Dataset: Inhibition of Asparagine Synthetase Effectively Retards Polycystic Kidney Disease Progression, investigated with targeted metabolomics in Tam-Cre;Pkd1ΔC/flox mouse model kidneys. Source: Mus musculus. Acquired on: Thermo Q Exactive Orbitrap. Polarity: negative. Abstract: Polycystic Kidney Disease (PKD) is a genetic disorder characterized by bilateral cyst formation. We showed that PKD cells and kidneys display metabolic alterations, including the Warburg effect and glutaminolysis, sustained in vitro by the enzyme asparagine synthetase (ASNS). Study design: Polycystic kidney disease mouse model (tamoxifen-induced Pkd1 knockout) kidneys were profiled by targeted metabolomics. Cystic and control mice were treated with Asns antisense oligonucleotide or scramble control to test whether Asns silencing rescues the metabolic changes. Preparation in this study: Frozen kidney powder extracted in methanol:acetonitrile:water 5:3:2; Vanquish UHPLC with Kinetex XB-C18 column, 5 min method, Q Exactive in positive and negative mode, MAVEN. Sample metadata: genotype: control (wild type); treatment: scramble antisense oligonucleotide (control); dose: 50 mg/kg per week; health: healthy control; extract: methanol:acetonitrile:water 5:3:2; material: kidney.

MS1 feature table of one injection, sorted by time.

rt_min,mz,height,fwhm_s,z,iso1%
2.65,838.560,7.5e4,8,-,-
2.65,229.108,7.0e4,3,-,-
2.65,405.286,7.1e4,5,-,-
2.65,521.387,7.9e4,2,-,-
2.65,137.987,7.6e4,12,-,-
2.66,297.244,2.0e5,2,-,-
2.66,330.292,7.2e4,5,-,-
2.66,509.349,6.4e4,2,-,-
2.67,98.395,7.7e5,2,-,-
2.67,869.555,6.7e5,5,1,61
2.67,397.333,1.9e5,3,-,-
2.67,65.015,1.5e5,2,-,-
2.67,124.007,9.0e4,4,-,-
2.67,99.009,6.6e4,2,-,-
2.67,115.051,6.4e4,5,-,-
2.67,843.539,6.9e5,5,1,50
2.67,443.301,9.9e4,2,-,-
2.67,145.051,7.1e4,2,-,-
2.68,512.290,1.1e5,5,-,-
2.68,202.082,6.4e4,3,-,-
2.68,152.002,1.1e5,12,-,-
2.69,701.594,2.8e5,4,1,61
2.69,161.914,2.0e5,18,-,-
2.69,136.863,1.7e5,2,-,-
2.69,194.049,1.1e5,13,-,-
2.69,133.992,8.6e4,5,-,-
2.69,760.513,7.2e4,4,-,-
2.69,70.504,6.7e4,1,-,-
2.69,237.099,6.3e4,5,-,-
2.69,607.473,7.6e5,1,1,44
2.69,777.625,4.0e5,2,1,79
2.69,399.221,2.4e5,2,-,-
2.69,70.392,2.1e5,2,-,-
2.69,323.190,2.0e5,2,-,-
2.69,711.506,1.4e5,1,-,-
2.69,75.808,1.3e5,1,-,-
2.69,369.259,9.7e4,15,-,-
2.69,299.259,9.2e4,2,-,-
2.69,855.597,8.4e4,4,1,69
2.70,99.926,5.0e5,3,-,-
2.70,180.034,4.0e5,21,-,-
2.70,94.981,2.6e5,24,-,-
2.70,129.019,1.7e5,19,-,-
2.70,790.510,1.1e5,5,-,-
2.70,801.561,1.0e5,3,-,-
2.70,389.283,9.2e4,2,-,-
2.70,509.374,9.1e4,4,-,-
2.70,737.495,8.8e4,9,-,-
2.70,100.934,3.7e5,29,-,-
2.70,165.019,2.9e5,15,-,-
2.70,196.029,1.4e5,2,-,-
2.70,217.072,1.1e5,5,-,-
2.70,780.518,1.0e5,4,-,-
2.70,615.360,6.9e4,3,-,-
2.70,653.459,6.8e4,3,-,-
2.70,185.118,6.7e4,4,-,-
2.70,130.944,1.6e5,25,-,-
2.70,591.321,1.5e5,9,-,-
2.70,761.535,7.5e4,2,-,-
2.71,429.108,4.5e5,1,-,-
2.71,795.519,4.4e5,4,-,-
2.71,236.096,4.3e5,26,-,-
2.71,298.156,2.3e5,6,-,-
2.71,465.084,1.8e5,2,-,-
2.71,736.492,1.7e5,2,-,-
2.71,199.007,1.3e5,6,-,-
2.71,75.009,8.5e4,16,-,-
2.71,265.148,6.3e5,61,-,-
2.71,248.080,4.6e5,15,2,41
2.71,312.172,3.9e5,11,-,-
2.71,217.854,2.9e5,21,-,-
2.71,659.544,2.3e5,1,-,-
2.71,136.863,2.2e5,3,-,-
2.71,221.386,1.1e5,1,-,-
2.71,671.466,9.1e4,7,-,-
2.71,341.196,8.7e4,6,-,-
2.71,189.040,7.7e4,4,-,-
2.72,799.550,3.8e5,3,1,52
2.72,789.507,2.4e5,4,-,-
2.72,743.523,1.6e5,3,-,-
2.72,194.906,1.5e5,6,-,-
2.72,98.729,1.3e5,3,-,-
2.72,781.502,1.2e5,7,-,-
2.72,365.225,8.4e4,1,-,-
2.72,796.521,1.9e5,5,-,-
2.72,884.538,7.8e4,2,-,-
2.72,418.299,7.6e4,5,-,-
2.73,886.507,5.4e5,2,-,-
2.73,221.390,3.8e5,3,-,-
2.73,221.640,2.2e5,3,-,-
2.73,241.072,1.6e5,2,-,-
2.73,725.493,1.5e5,4,1,62
2.73,807.519,1.4e5,3,-,-
2.73,803.564,1.2e5,3,-,-
2.73,327.180,1.2e5,5,-,-
2.73,313.165,1.1e5,11,-,-
2.73,185.082,9.0e4,13,-,-
2.73,847.533,9.0e4,3,-,-
2.73,200.986,6.6e4,7,-,-
2.73,693.471,5.2e5,4,1,44
2.73,255.224,1.6e5,2,-,-
2.73,723.497,1.5e5,6,-,-
2.73,737.476,1.3e5,7,-,-
2.73,745.481,9.8e4,2,-,-
2.73,309.174,9.5e4,3,-,-
2.73,791.542,8.3e4,6,-,-
2.74,457.317,2.2e5,1,-,-
2.74,755.485,8.3e4,1,-,-
2.74,326.188,3.5e5,8,-,-
2.74,103.040,6.4e4,4,-,-
2.75,159.939,7.6e5,40,-,-
2.75,297.244,2.0e5,2,-,-
2.75,301.217,1.9e5,2,-,-
2.75,239.023,1.0e5,2,-,-
2.75,415.325,9.2e4,3,-,-
2.75,168.989,8.9e4,5,-,-
2.75,99.926,5.4e5,5,-,-
2.75,727.610,1.7e5,2,1,63
2.75,293.179,1.5e5,4,-,-
2.75,218.852,8.3e4,2,-,-
2.75,702.596,8.2e4,1,-,-
2.75,763.491,7.9e4,2,-,-
2.75,115.921,7.8e4,2,-,-
2.75,143.108,6.8e4,1,-,-
2.75,509.349,6.7e4,4,-,-
2.76,349.205,1.1e5,3,-,-
2.76,806.497,9.3e4,10,-,-
2.76,299.223,8.0e4,2,-,-
2.76,119.035,7.5e4,2,-,-
2.76,521.387,6.7e4,1,-,-
2.76,365.247,2.1e5,1,-,-
2.76,387.294,6.5e4,4,-,-
2.77,227.092,8.3e4,4,-,-
2.77,477.282,1.0e5,4,-,-
2.77,98.025,9.0e4,6,-,-
2.78,912.569,2.3e5,9,1,37
2.78,82.834,1.1e5,3,-,-
2.78,136.863,2.2e5,2,-,-
2.78,123.902,1.0e5,7,-,-
2.78,66.010,8.4e4,5,-,-
2.78,787.532,8.3e4,6,-,-
2.78,764.492,6.4e4,3,-,-
2.79,559.474,2.8e5,1,1,46
2.79,97.328,1.6e5,5,-,-
2.79,411.348,1.3e5,2,-,-
2.79,317.207,1.2e5,2,-,-
2.79,585.437,1.0e5,2,-,-
2.79,259.082,1.0e5,11,-,-
2.79,203.056,8.9e4,10,-,-
2.79,266.151,8.7e4,13,-,-
2.79,469.283,8.1e4,6,-,-
2.79,227.015,7.6e4,12,-,-
2.79,137.987,6.9e4,6,-,-
2.79,342.177,6.7e4,2,-,-
2.79,753.625,4.7e5,2,1,61
2.79,375.221,4.4e5,2,-,-
2.79,476.278,3.2e5,4,-,-
2.79,441.341,2.5e5,2,-,-
2.79,67.726,2.5e5,2,-,-
2.79,315.210,2.5e5,2,-,-
2.79,325.239,2.3e5,1,-,-
2.79,659.544,1.4e5,2,1,58
2.79,687.506,1.2e5,2,-,-
2.79,69.808,1.0e5,2,-,-
2.79,785.524,8.4e4,8,-,-
2.79,67.837,8.1e4,2,-,-
2.79,365.225,6.9e4,1,-,-
2.79,712.490,6.7e4,5,-,-
2.79,143.035,7.4e4,4,-,-
2.79,596.348,6.7e4,5,-,-
2.80,83.025,7.1e5,1,-,-
2.80,106.041,5.3e5,1,-,-
2.80,898.491,1.1e5,13,-,-
2.80,124.007,8.5e4,4,-,-
2.80,391.289,8.4e4,12,-,-
2.80,221.082,7.6e4,8,-,-
2.80,509.261,7.3e4,5,-,-
2.80,783.519,4.8e5,10,-,-
2.80,766.511,4.8e5,10,-,-
2.80,82.834,3.0e5,3,-,-
2.80,845.427,1.2e5,5,1,67
2.80,223.028,1.1e5,2,-,-
2.80,403.289,1.0e5,12,-,-
2.80,82.946,1.0e5,4,-,-
2.80,443.260,9.3e4,6,-,-
2.80,393.312,9.3e4,2,-,-
2.80,444.245,8.3e4,9,-,-
2.81,239.060,3.0e5,3,-,-
2.81,355.264,2.2e5,2,-,-
2.81,136.863,2.0e5,2,-,-
2.81,415.306,1.7e5,2,-,-
2.81,391.262,1.1e5,2,-,-
2.81,454.274,8.7e4,12,-,-
2.81,870.619,8.5e4,11,-,-
2.81,313.079,8.5e4,11,-,-
2.81,140.986,1.3e5,1,-,-
2.82,299.259,3.8e5,2,-,-
2.82,143.071,1.5e5,4,-,-
2.82,461.349,8.0e4,10,-,-
2.82,330.292,6.8e4,6,-,-
